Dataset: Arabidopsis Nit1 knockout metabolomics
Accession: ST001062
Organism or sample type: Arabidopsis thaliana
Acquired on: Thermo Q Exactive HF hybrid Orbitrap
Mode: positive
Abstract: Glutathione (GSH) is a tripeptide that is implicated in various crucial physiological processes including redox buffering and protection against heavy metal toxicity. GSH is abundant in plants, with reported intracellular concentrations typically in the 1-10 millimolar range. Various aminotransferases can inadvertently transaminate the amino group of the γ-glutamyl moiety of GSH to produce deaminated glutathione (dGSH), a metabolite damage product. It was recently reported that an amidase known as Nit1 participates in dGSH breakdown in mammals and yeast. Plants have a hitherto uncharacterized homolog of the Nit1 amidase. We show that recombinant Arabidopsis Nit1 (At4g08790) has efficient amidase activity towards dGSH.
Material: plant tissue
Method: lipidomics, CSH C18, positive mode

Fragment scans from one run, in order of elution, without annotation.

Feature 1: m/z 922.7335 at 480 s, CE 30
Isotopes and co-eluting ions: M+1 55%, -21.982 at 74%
500.320|14 922.733|1000

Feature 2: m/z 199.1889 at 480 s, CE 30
74.097|16 199.189|1000

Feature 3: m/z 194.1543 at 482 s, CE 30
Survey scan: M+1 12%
98.060|14 104.071|39 129.073|15 135.044|28 194.154|1000

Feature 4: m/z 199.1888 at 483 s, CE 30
74.097|14 100.076|7 199.189|1000

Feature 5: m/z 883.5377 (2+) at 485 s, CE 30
71.086|91 81.070|202 83.086|109 85.101|86 95.086|198 97.101|85 109.101|110 555.224|862 556.227|404 557.225|104 575.504|1000 576.507|314 583.219|125 584.220|67 614.238|184 615.244|438 616.246|177 754.269|80 755.276|74 814.292|77 880.244|67 912.270|125

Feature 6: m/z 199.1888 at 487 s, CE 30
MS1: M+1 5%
74.097|17 199.189|1000

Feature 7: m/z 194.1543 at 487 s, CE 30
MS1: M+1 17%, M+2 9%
98.060|14 104.071|34 129.074|13 135.044|28 194.154|1000

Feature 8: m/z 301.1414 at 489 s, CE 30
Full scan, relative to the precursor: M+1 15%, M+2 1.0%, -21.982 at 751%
301.142|1000

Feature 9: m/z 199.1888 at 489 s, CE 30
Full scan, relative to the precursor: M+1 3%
74.097|18 80.948|6 199.189|1000

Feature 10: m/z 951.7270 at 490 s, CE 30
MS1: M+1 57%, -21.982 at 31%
177.055|28 237.920|11 397.369|10 555.269|6 555.366|125 611.393|92 951.726|1000

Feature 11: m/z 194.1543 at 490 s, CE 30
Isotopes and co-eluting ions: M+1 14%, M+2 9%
98.060|13 104.071|35 129.073|16 135.044|27 194.154|1000

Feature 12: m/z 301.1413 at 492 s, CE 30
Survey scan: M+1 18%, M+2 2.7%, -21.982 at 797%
301.142|1000

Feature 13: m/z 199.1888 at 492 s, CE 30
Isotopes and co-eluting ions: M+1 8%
74.097|12 100.076|7 199.189|1000

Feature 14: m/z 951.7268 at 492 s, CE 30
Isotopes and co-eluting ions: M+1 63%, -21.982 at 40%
177.055|14 184.074|13 237.920|11 397.367|6 555.367|96 611.393|61 951.726|1000

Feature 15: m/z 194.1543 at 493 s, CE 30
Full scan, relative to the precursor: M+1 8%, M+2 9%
98.060|14 104.071|41 129.073|17 135.044|29 194.154|1000

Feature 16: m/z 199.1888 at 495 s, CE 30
74.096|17 100.076|9 199.189|1000

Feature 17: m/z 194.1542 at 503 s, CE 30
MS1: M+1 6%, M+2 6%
98.060|14 104.071|41 129.073|18 135.044|25 194.154|1000

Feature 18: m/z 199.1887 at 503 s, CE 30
74.096|16 199.189|1000

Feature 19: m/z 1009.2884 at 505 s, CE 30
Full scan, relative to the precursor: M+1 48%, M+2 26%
219.158|1000 304.212|795 447.512|614 745.281|666

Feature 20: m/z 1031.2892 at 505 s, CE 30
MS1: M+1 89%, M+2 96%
72.926|416 151.075|565 304.217|1000 515.383|798 575.504|758 647.730|513

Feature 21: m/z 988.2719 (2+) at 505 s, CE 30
73.047|570 91.057|784 167.056|515 169.053|370 227.040|294 239.095|463 240.096|329 241.093|676 299.062|466 300.063|502 301.060|1000 302.060|710 303.058|542 357.068|422 358.069|389 359.069|444 361.024|487 362.027|419 363.025|454 431.088|296 432.088|357 433.086|430

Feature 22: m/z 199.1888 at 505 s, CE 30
74.097|14 80.948|9 199.189|1000

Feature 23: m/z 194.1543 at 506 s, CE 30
98.060|14 104.071|30 129.073|9 135.044|25 194.154|1000

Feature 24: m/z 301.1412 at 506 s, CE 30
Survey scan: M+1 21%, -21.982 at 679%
219.883|6 301.142|1000

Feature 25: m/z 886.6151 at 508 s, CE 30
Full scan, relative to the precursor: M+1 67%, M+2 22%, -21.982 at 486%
81.070|8 95.086|9 282.094|6 409.169|6 575.504|10 589.481|6 613.482|6 886.615|1000

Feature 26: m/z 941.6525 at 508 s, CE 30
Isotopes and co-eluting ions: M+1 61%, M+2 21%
532.248|34 533.254|38 577.247|21 591.261|131 592.269|139 603.333|166 605.277|39 662.347|94 663.355|472 941.652|1000

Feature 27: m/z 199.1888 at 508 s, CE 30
74.096|18 80.948|10 100.076|7 199.189|1000

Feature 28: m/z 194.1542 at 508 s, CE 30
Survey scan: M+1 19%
98.060|13 104.071|30 129.073|12 135.044|26 194.154|1000

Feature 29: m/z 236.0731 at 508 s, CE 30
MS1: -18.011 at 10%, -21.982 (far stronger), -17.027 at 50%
104.071|1000 133.104|113 135.084|65 141.000|57 171.120|179 219.048|387

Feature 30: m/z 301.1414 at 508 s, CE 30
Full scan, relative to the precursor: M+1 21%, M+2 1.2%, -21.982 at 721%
106.065|5 301.142|1000

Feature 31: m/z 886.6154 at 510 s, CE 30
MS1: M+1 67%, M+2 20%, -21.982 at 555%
409.170|5 575.503|9 613.482|6 886.614|1000

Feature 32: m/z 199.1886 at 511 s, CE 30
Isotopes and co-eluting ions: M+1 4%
74.097|16 80.948|8 100.076|6 199.189|1000

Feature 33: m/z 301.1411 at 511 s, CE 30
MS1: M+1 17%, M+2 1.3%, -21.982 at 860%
106.065|7 301.142|1000

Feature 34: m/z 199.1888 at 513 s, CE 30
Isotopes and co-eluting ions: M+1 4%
74.097|16 100.075|9 199.189|1000

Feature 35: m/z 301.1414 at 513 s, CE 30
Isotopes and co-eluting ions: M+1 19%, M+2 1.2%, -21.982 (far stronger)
106.065|7 301.142|1000

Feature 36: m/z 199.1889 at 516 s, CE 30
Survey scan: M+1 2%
74.096|16 199.189|1000

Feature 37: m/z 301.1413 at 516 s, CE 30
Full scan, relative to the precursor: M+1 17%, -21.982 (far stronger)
106.065|5 301.142|1000

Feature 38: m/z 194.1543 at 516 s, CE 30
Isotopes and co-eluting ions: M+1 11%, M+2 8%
98.060|13 104.071|49 129.073|20 135.044|30 194.154|1000

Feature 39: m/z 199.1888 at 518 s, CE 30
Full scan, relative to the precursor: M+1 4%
74.096|17 199.189|1000

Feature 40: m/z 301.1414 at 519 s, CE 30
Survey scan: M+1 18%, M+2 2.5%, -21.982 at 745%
301.142|1000

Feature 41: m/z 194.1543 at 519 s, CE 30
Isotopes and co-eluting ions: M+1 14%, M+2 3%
98.060|14 104.071|34 129.073|13 135.044|27 194.154|1000

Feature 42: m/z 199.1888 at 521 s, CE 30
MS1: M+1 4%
74.096|15 100.076|7 199.189|1000

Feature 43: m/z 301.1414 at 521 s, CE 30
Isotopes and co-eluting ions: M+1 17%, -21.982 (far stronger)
301.060|5 301.143|1000

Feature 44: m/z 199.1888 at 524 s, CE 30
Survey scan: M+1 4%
74.096|13 100.076|8 199.189|1000

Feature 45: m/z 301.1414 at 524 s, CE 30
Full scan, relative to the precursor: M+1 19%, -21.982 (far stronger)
106.065|13 301.143|1000

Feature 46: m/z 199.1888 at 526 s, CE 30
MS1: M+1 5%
74.097|15 80.948|10 199.189|1000

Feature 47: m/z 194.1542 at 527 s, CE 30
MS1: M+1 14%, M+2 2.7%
98.060|15 104.071|38 129.073|15 135.044|27 194.154|1000

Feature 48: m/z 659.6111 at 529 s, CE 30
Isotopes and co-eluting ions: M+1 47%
105.097|11 107.975|13 140.179|11 145.945|15 217.024|28 217.044|22 240.814|14 605.215|13 659.620|1000

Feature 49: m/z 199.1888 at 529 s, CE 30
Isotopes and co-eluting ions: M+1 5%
74.097|17 80.948|9 199.189|1000

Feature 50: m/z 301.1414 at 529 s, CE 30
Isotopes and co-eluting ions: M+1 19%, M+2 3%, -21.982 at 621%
301.142|1000

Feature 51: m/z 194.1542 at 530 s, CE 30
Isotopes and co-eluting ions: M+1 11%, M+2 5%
98.060|16 104.071|32 129.073|13 135.044|24 194.154|1000

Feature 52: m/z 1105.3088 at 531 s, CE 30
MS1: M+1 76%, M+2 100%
100.878|590 123.155|626 219.172|784 219.193|1000 236.276|613 287.096|554 328.274|553 456.504|586 515.382|663

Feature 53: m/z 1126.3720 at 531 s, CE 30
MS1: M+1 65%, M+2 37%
88.112|1000 89.115|49 213.173|57

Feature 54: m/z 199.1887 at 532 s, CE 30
74.097|16 80.948|9 199.189|1000

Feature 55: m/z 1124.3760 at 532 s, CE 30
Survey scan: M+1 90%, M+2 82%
88.112|1000

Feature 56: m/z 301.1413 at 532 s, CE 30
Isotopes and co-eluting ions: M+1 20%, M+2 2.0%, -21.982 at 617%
218.294|10 301.142|1000

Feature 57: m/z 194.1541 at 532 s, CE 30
98.060|14 104.071|31 129.073|11 135.044|26 194.154|1000

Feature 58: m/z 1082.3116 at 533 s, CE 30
76.107|736 304.195|888 594.181|1000

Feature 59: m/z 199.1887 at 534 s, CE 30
74.097|17 80.948|7 83.086|7 199.189|1000

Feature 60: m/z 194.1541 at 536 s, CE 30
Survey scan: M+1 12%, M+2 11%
98.060|15 104.071|33 129.073|16 135.044|25 194.154|1000

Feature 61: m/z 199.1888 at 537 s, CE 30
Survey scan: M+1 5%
74.096|16 80.948|7 100.076|7 199.189|1000

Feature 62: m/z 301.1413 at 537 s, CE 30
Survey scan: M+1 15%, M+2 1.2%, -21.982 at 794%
301.142|1000

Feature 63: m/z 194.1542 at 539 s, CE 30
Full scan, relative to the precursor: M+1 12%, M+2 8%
98.060|16 104.071|28 129.073|14 135.044|26 194.154|1000
